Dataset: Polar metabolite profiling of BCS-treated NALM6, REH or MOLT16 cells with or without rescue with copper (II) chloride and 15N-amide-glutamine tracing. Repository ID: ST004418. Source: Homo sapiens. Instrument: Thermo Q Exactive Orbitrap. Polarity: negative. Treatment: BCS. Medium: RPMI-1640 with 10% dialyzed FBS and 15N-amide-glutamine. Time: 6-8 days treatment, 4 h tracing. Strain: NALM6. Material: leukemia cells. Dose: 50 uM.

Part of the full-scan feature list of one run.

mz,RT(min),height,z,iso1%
245.972,9.20,1.7e7,1,7
570.998,9.20,1.5e7,1,27
129.021,9.20,1.1e7,-,-
229.987,9.20,8.4e6,1,12
152.990,9.20,7.3e6,-,-
101.025,9.20,6.7e6,-,-
364.991,9.20,6.3e6,1,16
331.072,9.20,6.1e6,1,12
276.988,9.20,5.9e6,-,-
169.993,9.20,5.5e6,-,-
300.040,9.20,5.4e6,1,13
335.043,9.20,5.4e6,-,-
426.938,9.20,5.3e6,1,7
406.009,9.20,5.1e6,1,5
182.011,9.20,4.6e6,-,-
138.021,9.20,4.6e6,-,-
363.038,9.20,4.0e6,-,-
410.960,9.20,3.9e6,-,-
229.977,9.20,3.4e6,-,-
277.944,9.20,3.1e6,-,-
260.994,9.20,2.9e6,-,-
191.021,9.23,3.6e7,-,-
175.019,9.23,2.2e7,-,-
146.060,9.23,1.8e7,-,-
174.964,9.23,9.1e6,-,-
373.039,9.23,8.8e6,-,-
128.037,9.23,6.9e6,-,-
143.000,9.23,4.9e6,-,-
119.037,9.23,4.5e6,-,-
353.062,9.25,3.6e6,1,11
174.018,9.28,7.8e7,-,-
359.043,9.30,2.4e7,1,14
351.058,9.30,9.5e7,1,14
394.966,9.30,3.3e7,-,-
127.005,9.30,2.0e7,-,-
99.009,9.30,4.9e6,-,-
111.010,9.30,3.4e6,-,-
396.961,9.30,3.1e6,-,-
174.018,9.37,8.7e7,-,-
175.026,9.40,4.1e9,1,7
394.965,9.40,1.3e8,1,17
115.005,9.40,8.5e7,-,-
351.058,9.40,6.3e7,1,14
359.043,9.40,2.4e7,-,-
306.986,9.40,2.2e7,1,10
127.005,9.40,2.2e7,-,-
87.009,9.40,2.0e7,-,-
257.982,9.40,1.8e7,1,14
153.998,9.40,1.7e7,-,-
373.039,9.40,1.1e7,1,30
245.972,9.40,9.4e6,1,7
570.998,9.40,8.1e6,1,18
358.047,9.40,6.5e6,-,-
331.072,9.40,5.0e6,-,-
406.009,9.40,4.5e6,1,18
261.073,9.40,3.7e6,1,17
173.011,9.40,3.2e6,-,-
364.991,9.40,2.8e6,1,18
394.965,9.50,9.8e7,1,16
351.058,9.50,7.6e7,1,13
174.018,9.50,4.1e7,-,-
257.982,9.50,2.1e7,1,12
306.986,9.50,1.3e7,1,13
373.039,9.50,7.7e6,-,-
245.972,9.50,4.9e6,-,-
570.998,9.50,4.6e6,-,-
364.991,9.50,3.0e6,-,-
331.072,9.54,4.1e6,-,-
394.965,9.55,6.5e7,-,-
375.038,9.55,7.0e6,-,-
257.982,9.57,2.1e7,1,12
145.016,9.57,1.5e7,-,-
129.021,9.57,1.2e7,-,-
152.990,9.57,4.1e6,-,-
169.993,9.57,3.8e6,-,-
138.987,9.57,3.5e6,-,-
350.975,9.57,2.9e6,-,-
367.052,9.60,4.6e7,-,-
147.031,9.60,1.2e7,-,-
99.009,9.60,5.6e6,-,-
111.010,9.60,3.7e6,-,-
119.037,9.60,3.2e6,-,-
115.005,9.62,1.1e8,1,5
128.037,9.62,2.8e7,1,5
306.985,9.62,1.2e7,1,11
113.026,9.62,1.2e7,-,-
101.025,9.62,1.1e7,-,-
260.992,9.62,9.1e6,1,11
138.021,9.62,6.8e6,-,-
83.014,9.62,4.0e6,-,-
174.018,9.67,3.3e7,-,-
257.982,9.69,8.6e6,-,-
94.981,9.69,1.9e7,-,-
112.990,9.69,3.6e6,1,4
146.047,9.72,9.8e7,1,5
191.021,9.72,5.1e7,1,6
129.021,9.72,2.0e7,1,6
375.038,9.72,1.7e7,1,15
145.016,9.72,1.6e7,1,5
147.031,9.72,1.2e7,1,5
385.063,9.72,8.3e6,1,15
209.031,9.72,6.4e6,-,-
368.056,9.72,5.3e6,-,-
331.073,9.72,5.3e6,-,-
277.057,9.72,5.2e6,1,10
173.011,9.72,4.7e6,1,5
374.042,9.72,4.6e6,-,-
393.049,9.72,4.4e6,1,11
182.010,9.72,3.9e6,-,-
391.033,9.72,3.7e6,1,14
503.056,9.72,3.6e6,1,17
175.032,9.72,3.4e6,-,-
406.009,9.72,3.2e6,-,-
305.052,9.72,3.2e6,1,10
331.072,9.79,3.2e6,-,-
174.018,9.84,1.6e7,-,-
245.972,9.84,3.4e6,-,-
375.038,9.91,5.4e6,1,14
503.056,9.91,3.7e7,1,20
304.061,9.91,2.1e7,1,10
347.039,9.91,1.2e7,1,10
115.005,9.91,4.6e6,-,-
506.059,9.91,3.7e6,1,16
99.009,9.91,3.4e6,1,4
101.025,9.91,3.0e6,-,-
171.008,9.94,9.6e7,1,3
197.988,9.94,3.2e7,1,8
153.998,9.94,2.9e7,1,5
135.032,9.94,5.7e6,-,-
127.005,9.94,4.1e6,-,-
394.965,9.96,3.3e7,-,-
343.021,9.96,1.3e7,1,7
363.034,9.96,1.0e7,1,9
435.079,9.96,6.0e6,-,-
675.070,9.96,3.3e6,-,-
75.009,9.96,1.3e7,1,2
385.063,9.96,4.1e6,1,13
381.045,10.06,4.4e6,1,10
145.016,10.06,9.1e6,-,-
245.972,10.08,1.7e7,-,-
111.010,10.08,8.7e6,-,-
164.058,10.08,7.8e6,-,-
94.981,10.08,6.1e6,-,-
174.018,10.13,1.5e7,1,7
257.982,10.16,5.2e6,1,17
306.986,10.16,4.4e6,1,13
396.961,10.16,2.8e6,-,-
426.023,10.18,4.0e6,-,-
385.063,10.18,7.9e6,1,16
83.014,10.18,3.1e6,-,-
426.058,10.21,8.5e6,-,-
135.032,10.21,4.4e6,-,-
427.054,10.23,3.2e7,1,15
277.944,10.23,8.1e6,1,8
191.021,10.23,2.2e8,1,7
147.031,10.23,1.9e8,1,6
129.021,10.23,1.4e8,1,6
209.031,10.23,8.2e7,1,7
111.010,10.23,2.8e7,1,5
99.009,10.23,1.7e7,1,3
101.025,10.23,1.3e7,1,4
117.021,10.23,1.1e7,1,4
145.016,10.23,1.0e7,-,-
85.030,10.23,9.1e6,1,6
83.014,10.23,5.3e6,-,-
71.014,10.23,3.7e6,-,-
75.009,10.23,3.1e6,-,-
89.025,10.23,2.8e6,-,-
383.048,10.25,2.9e7,1,14
94.981,10.26,1.1e7,-,-
401.058,10.30,5.1e7,1,14
419.069,10.30,4.6e7,1,14
165.042,10.30,2.1e7,-,-
174.018,10.35,1.4e7,-,-
115.005,10.35,1.0e7,-,-
146.024,10.35,5.2e6,-,-
409.044,10.40,4.0e7,1,14
427.054,10.40,2.9e7,-,-
401.058,10.40,2.8e7,1,14
419.069,10.40,2.6e7,1,13
391.034,10.40,1.7e7,1,14
383.048,10.40,1.7e7,-,-
408.048,10.40,1.0e7,-,-
390.037,10.40,4.3e6,-,-
349.034,10.40,4.0e6,1,11
99.009,10.43,1.4e7,-,-
145.016,10.43,1.1e7,-,-
173.010,10.43,9.7e6,1,9
127.005,10.43,5.1e6,-,-
75.009,10.45,1.7e7,-,-
245.972,10.47,9.6e6,1,8
163.026,10.53,4.1e7,1,6
75.009,10.53,2.2e7,-,-
105.020,10.53,1.0e7,-,-
145.016,10.53,7.6e6,-,-
425.039,10.54,1.6e7,1,15
407.028,10.54,1.3e7,1,14
423.023,10.54,1.3e7,1,15
415.037,10.54,7.1e6,1,15
424.043,10.54,4.2e6,-,-
